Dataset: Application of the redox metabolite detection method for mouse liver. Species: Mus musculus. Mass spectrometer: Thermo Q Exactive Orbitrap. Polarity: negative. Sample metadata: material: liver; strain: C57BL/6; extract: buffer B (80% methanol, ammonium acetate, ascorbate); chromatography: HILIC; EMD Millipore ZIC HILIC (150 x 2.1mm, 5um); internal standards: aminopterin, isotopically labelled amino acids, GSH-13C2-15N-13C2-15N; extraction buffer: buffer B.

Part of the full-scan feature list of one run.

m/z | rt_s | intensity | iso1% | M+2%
235.134 | 330 | 2.0e4 | - | -
152.002 | 331 | 6.6e4 | - | -
842.562 | 331 | 5.0e4 | - | -
866.561 | 331 | 4.5e4 | - | -
194.906 | 331 | 3.2e4 | - | -
238.128 | 331 | 3.0e4 | - | -
122.072 | 331 | 2.9e4 | - | -
182.989 | 331 | 2.3e4 | - | -
159.103 | 331 | 2.3e4 | - | -
244.906 | 333 | 4.2e4 | - | -
819.563 | 333 | 4.2e4 | - | -
107.025 | 333 | 3.6e4 | - | -
244.985 | 333 | 2.9e4 | - | -
154.062 | 333 | 2.8e4 | - | -
127.051 | 333 | 2.4e4 | - | -
169.992 | 333 | 2.4e4 | - | -
252.073 | 333 | 2.4e4 | - | -
97.041 | 333 | 2.2e4 | - | -
123.020 | 333 | 2.2e4 | - | -
93.018 | 333 | 2.1e4 | - | -
258.921 | 334 | 5.5e4 | - | -
334.897 | 334 | 2.3e4 | - | -
177.041 | 334 | 2.0e4 | - | -
220.936 | 336 | 3.1e4 | - | -
821.578 | 336 | 2.9e4 | - | -
126.056 | 336 | 2.8e4 | - | -
310.878 | 336 | 2.6e4 | - | -
213.143 | 336 | 2.6e4 | - | -
72.970 | 336 | 2.3e4 | - | -
142.087 | 336 | 2.1e4 | - | -
844.576 | 336 | 2.1e4 | - | -
188.093 | 336 | 2.1e4 | - | -
125.900 | 337 | 4.4e4 | - | -
556.327 | 337 | 3.1e4 | - | -
165.997 | 337 | 2.9e4 | - | -
180.034 | 337 | 2.5e4 | - | -
93.019 | 337 | 2.3e4 | - | -
225.150 | 337 | 2.2e4 | - | -
394.966 | 338 | 2.1e4 | - | -
156.943 | 339 | 3.9e4 | - | -
116.080 | 339 | 3.8e4 | - | -
113.036 | 339 | 2.7e4 | - | -
151.077 | 339 | 2.4e4 | - | -
249.171 | 339 | 2.2e4 | - | -
86.025 | 339 | 2.2e4 | - | -
116.035 | 340 | 6.6e4 | - | -
162.960 | 340 | 5.1e4 | - | -
131.036 | 340 | 3.6e4 | - | -
173.957 | 340 | 2.7e4 | - | -
203.020 | 340 | 2.2e4 | - | -
232.925 | 342 | 5.0e4 | - | -
205.065 | 342 | 2.5e4 | - | -
179.056 | 342 | 2.2e4 | - | -
72.993 | 342 | 2.1e4 | - | -
142.051 | 343 | 4.1e4 | - | -
182.010 | 343 | 3.5e4 | - | -
125.024 | 343 | 2.5e4 | - | -
239.065 | 343 | 2.2e4 | - | -
265.164 | 343 | 2.2e4 | - | -
150.017 | 345 | 3.2e4 | - | -
260.041 | 345 | 2.4e4 | - | -
195.051 | 345 | 2.2e4 | - | -
556.327 | 345 | 2.2e4 | - | -
203.542 | 346 | 1.1e5 | - | -
395.020 | 346 | 6.5e4 | - | -
435.013 | 346 | 3.1e4 | - | -
410.994 | 346 | 2.9e4 | - | -
125.061 | 346 | 2.4e4 | - | -
136.974 | 346 | 2.3e4 | - | -
93.019 | 346 | 2.3e4 | - | -
236.105 | 346 | 2.2e4 | - | -
408.091 | 348 | 8.8e4 | 13 | -
290.059 | 348 | 5.6e4 | - | -
424.580 | 348 | 5.5e4 | - | -
142.999 | 348 | 5.2e4 | - | -
183.968 | 348 | 4.4e4 | - | -
119.035 | 348 | 4.0e4 | - | -
221.182 | 348 | 3.0e4 | - | -
107.934 | 348 | 2.9e4 | - | -
92.025 | 348 | 2.4e4 | - | -
166.041 | 348 | 2.3e4 | - | -
155.010 | 348 | 2.2e4 | - | -
191.108 | 348 | 2.0e4 | - | -
329.048 | 349 | 1.5e5 | 10 | -
173.082 | 349 | 4.3e4 | - | -
103.004 | 349 | 2.6e4 | - | -
206.163 | 349 | 2.1e4 | - | -
212.075 | 349 | 2.0e4 | - | -
556.327 | 350 | 5.1e4 | - | -
139.999 | 351 | 4.7e4 | - | -
139.051 | 351 | 3.8e4 | - | -
819.562 | 351 | 2.9e4 | - | -
125.036 | 351 | 2.3e4 | - | -
123.009 | 351 | 2.1e4 | - | -
470.190 | 351 | 2.0e4 | - | -
162.093 | 351 | 2.0e4 | - | -
307.066 | 352 | 2.1e4 | - | -
204.088 | 352 | 9.2e4 | - | -
305.030 | 352 | 6.5e4 | 15 | -
157.013 | 352 | 4.8e4 | - | -
125.900 | 352 | 4.3e4 | - | -
344.036 | 352 | 3.4e4 | - | -
131.037 | 352 | 3.2e4 | - | -
133.014 | 352 | 3.2e4 | - | -
345.022 | 352 | 3.0e4 | - | -
157.051 | 352 | 2.9e4 | - | -
221.118 | 352 | 2.8e4 | - | -
170.082 | 352 | 2.7e4 | - | -
330.069 | 352 | 2.7e4 | - | -
201.077 | 352 | 2.4e4 | - | -
94.030 | 352 | 2.4e4 | - | -
153.031 | 352 | 2.1e4 | - | -
351.056 | 353 | 7.5e4 | - | -
535.154 | 354 | 1.3e5 | 27 | -
268.070 | 354 | 8.4e4 | - | -
270.081 | 354 | 7.7e4 | 17 | -
579.120 | 354 | 5.0e4 | - | -
137.025 | 354 | 4.3e4 | - | -
183.103 | 354 | 3.9e4 | - | -
302.052 | 354 | 2.7e4 | - | -
93.019 | 354 | 2.7e4 | - | -
185.965 | 354 | 2.5e4 | - | -
112.999 | 354 | 2.3e4 | - | -
170.997 | 354 | 2.1e4 | - | -
557.138 | 355 | 9.5e4 | 30 | -
201.113 | 355 | 3.9e4 | - | -
136.028 | 355 | 3.7e4 | - | -
111.045 | 355 | 3.4e4 | - | -
601.101 | 355 | 2.4e4 | - | -
449.025 | 355 | 2.1e4 | - | -
323.031 | 355 | 2.0e4 | - | -
283.069 | 357 | 1.1e5 | - | -
267.059 | 357 | 3.5e4 | - | -
267.062 | 357 | 2.9e4 | - | -
492.171 | 357 | 2.4e4 | - | -
173.046 | 357 | 2.3e4 | - | -
165.997 | 357 | 2.2e4 | - | -
163.040 | 357 | 2.0e4 | - | -
357.090 | 358 | 3.7e4 | - | -
818.560 | 358 | 1.1e5 | - | -
556.327 | 358 | 7.9e4 | - | -
842.562 | 358 | 5.3e4 | - | -
580.327 | 358 | 4.4e4 | - | -
348.088 | 358 | 2.6e4 | - | -
381.232 | 358 | 2.5e4 | - | -
465.305 | 358 | 2.3e4 | - | -
327.233 | 358 | 2.2e4 | - | -
97.030 | 358 | 2.1e4 | - | -
105.056 | 358 | 2.0e4 | - | -
173.540 | 360 | 4.6e4 | - | -
220.147 | 360 | 4.6e4 | - | -
320.063 | 360 | 3.6e4 | - | -
207.051 | 360 | 3.1e4 | - | -
109.942 | 360 | 2.3e4 | - | -
228.994 | 361 | 2.9e4 | - | -
495.119 | 361 | 5.0e4 | - | -
180.989 | 361 | 2.9e4 | - | -
136.949 | 361 | 2.8e4 | - | -
127.897 | 361 | 2.7e4 | - | -
384.153 | 361 | 2.6e4 | - | -
117.075 | 361 | 2.6e4 | - | -
83.025 | 361 | 2.6e4 | - | -
111.056 | 361 | 2.4e4 | - | -
233.191 | 361 | 2.2e4 | - | -
112.999 | 361 | 2.2e4 | - | -
512.098 | 361 | 2.1e4 | - | -
406.135 | 363 | 7.4e4 | - | -
162.958 | 363 | 7.1e4 | - | -
125.900 | 363 | 5.6e4 | - | -
477.088 | 363 | 3.4e4 | - | -
229.083 | 363 | 3.2e4 | - | -
226.997 | 364 | 7.8e4 | - | -
114.936 | 366 | 1.0e5 | - | -
142.999 | 366 | 1.0e5 | - | -
379.100 | 366 | 6.7e4 | 9 | -
207.012 | 366 | 2.6e4 | - | -
556.327 | 366 | 2.5e4 | - | -
193.072 | 366 | 2.3e4 | - | -
93.019 | 366 | 2.1e4 | - | -
99.009 | 367 | 1.1e5 | - | -
154.058 | 367 | 7.0e4 | - | -
361.089 | 367 | 3.8e4 | - | -
151.077 | 367 | 2.9e4 | - | -
113.036 | 367 | 2.6e4 | - | -
199.134 | 367 | 2.3e4 | - | -
201.077 | 367 | 2.1e4 | - | -
112.988 | 369 | 5.7e4 | - | -
126.020 | 369 | 4.8e4 | - | -
169.062 | 369 | 4.0e4 | - | -
125.072 | 369 | 3.0e4 | - | -
145.087 | 369 | 2.3e4 | - | -
361.042 | 370 | 5.4e4 | - | -
145.014 | 370 | 5.7e4 | - | -
225.065 | 370 | 5.7e4 | - | -
144.030 | 370 | 5.2e4 | - | -
190.036 | 370 | 5.0e4 | - | -
189.077 | 370 | 3.0e4 | - | -
162.093 | 370 | 2.2e4 | - | -
159.030 | 372 | 1.1e5 | - | -
209.054 | 372 | 5.6e4 | - | -
145.062 | 372 | 4.0e4 | - | -
397.040 | 372 | 3.4e4 | - | -
347.026 | 372 | 3.4e4 | - | -
130.999 | 372 | 3.2e4 | - | -
846.593 | 372 | 2.6e4 | - | -
102.020 | 372 | 2.6e4 | - | -
317.019 | 372 | 2.2e4 | - | -
163.040 | 372 | 2.1e4 | - | -
254.015 | 373 | 1.4e5 | - | -
146.046 | 373 | 1.4e5 | - | -
125.900 | 373 | 5.8e4 | - | -
119.035 | 373 | 5.2e4 | - | -
151.051 | 373 | 2.9e4 | - | -
94.030 | 373 | 2.3e4 | - | -
265.057 | 373 | 2.3e4 | - | -
338.073 | 373 | 2.3e4 | - | -
148.986 | 375 | 1.1e5 | - | -
375.058 | 375 | 7.2e4 | - | -
83.014 | 375 | 6.4e4 | - | -
152.035 | 375 | 3.3e4 | - | -
75.045 | 375 | 2.5e4 | - | -
262.978 | 375 | 2.2e4 | - | -
280.207 | 375 | 2.1e4 | - | -
180.976 | 376 | 3.9e4 | - | -
156.943 | 376 | 3.7e4 | - | -
94.984 | 376 | 2.0e4 | - | -
141.020 | 378 | 3.9e4 | - | -
133.066 | 378 | 2.6e4 | - | -
288.992 | 378 | 2.6e4 | - | -
202.109 | 378 | 2.6e4 | - | -
126.056 | 378 | 2.5e4 | - | -
173.057 | 378 | 2.2e4 | - | -
309.010 | 378 | 2.2e4 | - | -
143.035 | 379 | 4.3e4 | - | -
244.986 | 379 | 2.9e4 | - | -
130.023 | 379 | 2.5e4 | - | -
93.010 | 379 | 2.0e4 | - | -
221.118 | 381 | 2.3e4 | - | -
160.062 | 382 | 2.3e4 | - | -
295.139 | 382 | 2.0e4 | - | -
112.999 | 382 | 2.0e4 | - | -
131.036 | 384 | 4.3e4 | - | -
394.966 | 384 | 4.1e4 | - | -
298.157 | 384 | 2.8e4 | - | -
207.051 | 384 | 2.6e4 | - | -
283.256 | 384 | 2.6e4 | - | -
165.997 | 384 | 2.5e4 | - | -
213.143 | 384 | 2.4e4 | - | -
173.958 | 384 | 2.4e4 | - | -
397.227 | 384 | 2.2e4 | - | -
107.934 | 385 | 3.0e4 | - | -
201.077 | 385 | 2.5e4 | - | -
74.994 | 385 | 2.1e4 | - | -
215.093 | 385 | 2.1e4 | - | -
156.943 | 387 | 5.6e4 | - | -
156.050 | 387 | 2.4e4 | - | -
234.697 | 387 | 2.2e4 | - | -
139.040 | 387 | 2.2e4 | - | -
417.572 | 388 | 1.5e5 | 35 | -
189.088 | 388 | 3.2e4 | - | -
258.044 | 388 | 2.7e4 | - | -
93.019 | 388 | 2.3e4 | - | -
315.023 | 388 | 2.0e4 | - | -
136.041 | 390 | 7.5e4 | - | -
162.960 | 390 | 7.0e4 | - | -
836.157 | 390 | 6.3e4 | - | -
344.036 | 390 | 4.8e4 | - | -
381.543 | 390 | 2.5e4 | - | -
818.560 | 391 | 5.1e4 | - | -
277.145 | 391 | 3.6e4 | - | -
154.051 | 391 | 3.1e4 | - | -
153.092 | 391 | 2.8e4 | - | -
303.233 | 391 | 2.6e4 | - | -
820.574 | 391 | 2.3e4 | - | -
242.078 | 391 | 2.2e4 | - | -
321.211 | 391 | 2.1e4 | - | -
97.030 | 391 | 2.1e4 | - | -
418.573 | 391 | 2.1e4 | - | -
206.047 | 391 | 2.0e4 | - | -
255.032 | 392 | 4.3e4 | - | -
837.159 | 393 | 2.6e4 | - | -
133.014 | 393 | 2.5e4 | - | -
184.938 | 393 | 2.2e4 | - | -
305.249 | 393 | 2.2e4 | - | -
91.030 | 393 | 2.1e4 | - | -
84.991 | 393 | 2.1e4 | - | -
184.968 | 394 | 3.2e4 | - | -
221.118 | 394 | 2.3e4 | - | -
258.921 | 396 | 6.4e4 | - | -
75.045 | 396 | 2.4e4 | - | -
460.331 | 396 | 2.3e4 | - | -
130.023 | 396 | 2.2e4 | - | -
350.110 | 396 | 2.1e4 | - | -
156.943 | 397 | 5.7e4 | - | -
131.037 | 397 | 4.6e4 | - | -
394.965 | 397 | 3.0e4 | - | -
159.103 | 397 | 2.2e4 | - | -
96.977 | 399 | 1.0e5 | - | -
114.936 | 399 | 6.3e4 | - | -
236.004 | 399 | 4.4e4 | - | -
195.051 | 399 | 2.2e4 | - | -
123.020 | 399 | 2.1e4 | - | -
259.130 | 400 | 7.4e4 | - | -
125.900 | 400 | 3.8e4 | - | -
238.128 | 400 | 2.2e4 | - | -
207.012 | 400 | 2.1e4 | - | -
252.993 | 402 | 4.4e4 | - | -
151.032 | 402 | 3.8e4 | - | -
113.036 | 402 | 2.0e4 | - | -
151.032 | 403 | 4.8e4 | - | -
120.057 | 403 | 2.7e4 | - | -
97.030 | 403 | 2.4e4 | - | -
123.009 | 403 | 2.1e4 | - | -
206.984 | 403 | 2.0e4 | - | -
170.082 | 403 | 2.0e4 | - | -
477.218 | 405 | 2.3e4 | - | -
318.965 | 405 | 2.2e4 | - | -
326.045 | 405 | 2.0e4 | - | -
243.062 | 406 | 1.0e5 | - | -
127.004 | 406 | 2.9e4 | - | -
179.056 | 406 | 2.5e4 | - | -
86.000 | 406 | 2.3e4 | - | -
163.040 | 406 | 2.1e4 | - | -
417.182 | 407 | 2.2e4 | - | -
325.042 | 408 | 1.4e5 | - | -
151.033 | 408 | 5.2e4 | - | -
125.900 | 408 | 3.8e4 | - | -
149.046 | 408 | 3.1e4 | - | -
221.182 | 408 | 2.9e4 | - | -
228.975 | 408 | 2.6e4 | - | -
214.022 | 408 | 2.4e4 | - | -
156.030 | 408 | 2.2e4 | - | -
146.082 | 408 | 2.1e4 | - | -
188.982 | 408 | 2.1e4 | - | -
162.093 | 408 | 2.0e4 | - | -
213.001 | 409 | 1.5e5 | - | -
152.023 | 409 | 1.0e5 | - | -
108.020 | 409 | 7.1e4 | - | -
153.030 | 409 | 5.3e4 | - | -
364.982 | 409 | 3.4e4 | - | -
141.019 | 409 | 2.1e4 | - | -
366.980 | 409 | 2.0e4 | - | -
96.977 | 411 | 9.8e4 | - | -
334.896 | 411 | 4.2e4 | - | -
239.959 | 411 | 3.9e4 | - | -
159.103 | 411 | 2.5e4 | - | -
80.012 | 411 | 2.2e4 | - | -
125.036 | 411 | 2.1e4 | - | -
156.943 | 412 | 7.0e4 | - | -
187.098 | 412 | 5.5e4 | - | -
151.020 | 412 | 4.8e4 | - | -
310.878 | 412 | 4.2e4 | - | -
117.056 | 412 | 3.9e4 | - | -
154.015 | 412 | 2.7e4 | - | -
125.097 | 412 | 2.4e4 | - | -
127.897 | 412 | 2.4e4 | - | -
134.973 | 412 | 2.3e4 | - | -
152.996 | 414 | 4.8e4 | - | -
194.906 | 414 | 4.3e4 | - | -
163.113 | 414 | 3.6e4 | - | -
151.077 | 414 | 3.2e4 | - | -
125.900 | 414 | 3.1e4 | - | -
144.976 | 414 | 2.5e4 | - | -
173.057 | 415 | 9.7e4 | - | -
114.936 | 415 | 5.8e4 | - | -
182.010 | 415 | 3.1e4 | - | -
126.056 | 415 | 2.6e4 | - | -
149.010 | 415 | 2.0e4 | - | -
122.968 | 417 | 1.0e5 | - | -
199.098 | 417 | 3.3e4 | - | -
136.974 | 417 | 2.6e4 | - | -
105.056 | 417 | 2.6e4 | - | -
280.903 | 417 | 2.3e4 | - | -
246.930 | 418 | 2.1e4 | - | -
93.019 | 418 | 2.1e4 | - | -
244.906 | 420 | 6.1e4 | - | -
312.914 | 420 | 3.5e4 | - | -
400.869 | 420 | 2.5e4 | - | -
360.889 | 420 | 2.2e4 | - | -
262.153 | 420 | 2.1e4 | - | -
192.103 | 420 | 2.0e4 | - | -
309.174 | 421 | 1.4e5 | - | -
107.036 | 421 | 8.2e4 | - | -
131.036 | 421 | 7.0e4 | - | -
353.201 | 421 | 5.7e4 | - | -
107.025 | 421 | 5.3e4 | - | -
224.083 | 421 | 4.9e4 | - | -
394.965 | 421 | 4.7e4 | - | -
122.036 | 421 | 4.1e4 | - | -
159.066 | 421 | 3.7e4 | - | -
128.072 | 421 | 3.6e4 | - | -
818.558 | 421 | 3.5e4 | - | -
93.009 | 421 | 3.3e4 | - | -
298.943 | 421 | 3.3e4 | - | -
244.985 | 421 | 3.2e4 | - | -
269.212 | 421 | 3.0e4 | - | -
154.943 | 421 | 2.9e4 | - | -
337.206 | 421 | 2.7e4 | - | -
303.233 | 421 | 2.5e4 | - | -
302.161 | 421 | 2.5e4 | - | -
